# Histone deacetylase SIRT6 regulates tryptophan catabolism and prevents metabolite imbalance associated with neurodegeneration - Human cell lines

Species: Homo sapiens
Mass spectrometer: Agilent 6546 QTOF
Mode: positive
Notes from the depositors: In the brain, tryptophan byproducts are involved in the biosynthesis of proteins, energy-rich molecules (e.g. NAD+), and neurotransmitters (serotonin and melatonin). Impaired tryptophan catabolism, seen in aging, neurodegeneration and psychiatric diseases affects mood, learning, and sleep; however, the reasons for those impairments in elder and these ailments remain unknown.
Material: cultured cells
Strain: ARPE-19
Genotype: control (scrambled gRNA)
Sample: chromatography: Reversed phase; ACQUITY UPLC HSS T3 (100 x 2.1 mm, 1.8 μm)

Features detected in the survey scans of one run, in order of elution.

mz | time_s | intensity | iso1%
236.021 | 144 | 3.5e4 | -
823.101 | 144 | 3.4e4 | -
387.100 | 144 | 3.3e4 | -
142.938 | 144 | 3.0e4 | -
132.323 | 144 | 3.0e4 | -
291.982 | 144 | 2.7e4 | -
249.998 | 144 | 2.7e4 | -
146.165 | 144 | 2.6e4 | -
834.066 | 144 | 2.6e4 | -
283.125 | 144 | 2.5e4 | -
132.339 | 144 | 2.5e4 | -
87.106 | 144 | 2.4e4 | -
312.164 | 144 | 2.4e4 | -
185.032 | 144 | 2.4e4 | -
615.086 | 144 | 2.2e4 | -
712.134 | 144 | 1.9e4 | -
196.058 | 144 | 1.9e4 | -
293.979 | 144 | 1.8e4 | -
270.000 | 144 | 1.7e4 | -
219.026 | 145 | 4.2e4 | -
311.126 | 145 | 3.9e4 | -
333.108 | 145 | 3.4e4 | -
132.309 | 145 | 2.9e4 | -
198.019 | 145 | 2.9e4 | -
334.147 | 145 | 2.8e4 | -
132.354 | 145 | 2.5e4 | -
203.223 | 145 | 2.3e4 | -
692.007 | 145 | 2.3e4 | 44
685.178 | 145 | 2.2e4 | -
256.096 | 145 | 2.1e4 | -
713.988 | 145 | 1.8e4 | -
334.196 | 146 | 1.3e5 | -
203.102 | 146 | 1.1e5 | -
316.074 | 146 | 9.8e4 | -
225.084 | 146 | 8.1e4 | -
170.042 | 146 | 4.0e4 | -
527.954 | 146 | 2.8e4 | -
283.069 | 146 | 2.5e4 | -
241.058 | 146 | 2.1e4 | -
189.123 | 147 | 1.0e5 | 11
151.096 | 147 | 9.7e4 | -
141.016 | 147 | 7.5e4 | -
303.005 | 147 | 4.2e4 | -
108.042 | 147 | 3.8e4 | -
184.979 | 147 | 3.5e4 | -
178.971 | 147 | 3.4e4 | -
242.938 | 147 | 2.6e4 | -
691.974 | 147 | 2.5e4 | -
220.956 | 147 | 2.5e4 | -
119.034 | 147 | 2.3e4 | -
678.940 | 147 | 2.2e4 | -
713.955 | 147 | 1.9e4 | -
189.052 | 149 | 1.1e5 | -
221.095 | 149 | 6.2e4 | -
438.153 | 149 | 6.1e4 | -
307.062 | 149 | 4.9e4 | -
285.082 | 149 | 3.3e4 | -
384.088 | 149 | 2.8e4 | -
357.212 | 149 | 2.4e4 | -
311.030 | 149 | 2.1e4 | -
203.052 | 150 | 1.4e5 | -
277.175 | 150 | 1.1e5 | -
207.024 | 150 | 1.1e5 | -
145.049 | 150 | 9.4e4 | -
163.060 | 150 | 7.6e4 | -
289.048 | 150 | 7.3e4 | -
103.039 | 150 | 5.5e4 | -
85.028 | 150 | 5.4e4 | -
351.022 | 150 | 4.9e4 | -
201.015 | 150 | 4.7e4 | -
176.055 | 150 | 3.7e4 | -
345.015 | 150 | 3.5e4 | -
86.060 | 151 | 8.3e4 | -
184.037 | 151 | 6.6e4 | -
332.561 | 151 | 4.4e4 | 30
128.070 | 151 | 4.3e4 | -
245.149 | 151 | 4.1e4 | -
354.126 | 151 | 4.0e4 | -
376.170 | 151 | 3.1e4 | -
169.985 | 151 | 2.2e4 | -
332.144 | 151 | 2.0e4 | -
264.013 | 151 | 1.8e4 | -
240.120 | 152 | 8.4e4 | -
162.058 | 152 | 8.4e4 | -
96.921 | 152 | 7.7e4 | -
322.106 | 152 | 5.0e4 | -
548.089 | 152 | 3.1e4 | 38
298.114 | 152 | 3.0e4 | -
87.044 | 154 | 4.1e4 | -
190.107 | 154 | 2.6e4 | -
483.990 | 154 | 2.5e4 | -
537.097 | 154 | 2.2e4 | 45
157.083 | 154 | 2.1e4 | -
105.054 | 154 | 2.0e4 | -
159.065 | 154 | 1.8e4 | -
266.933 | 155 | 1.2e5 | -
149.020 | 155 | 1.2e5 | 17
308.917 | 155 | 7.8e4 | -
180.101 | 155 | 7.7e4 | -
127.038 | 155 | 7.2e4 | -
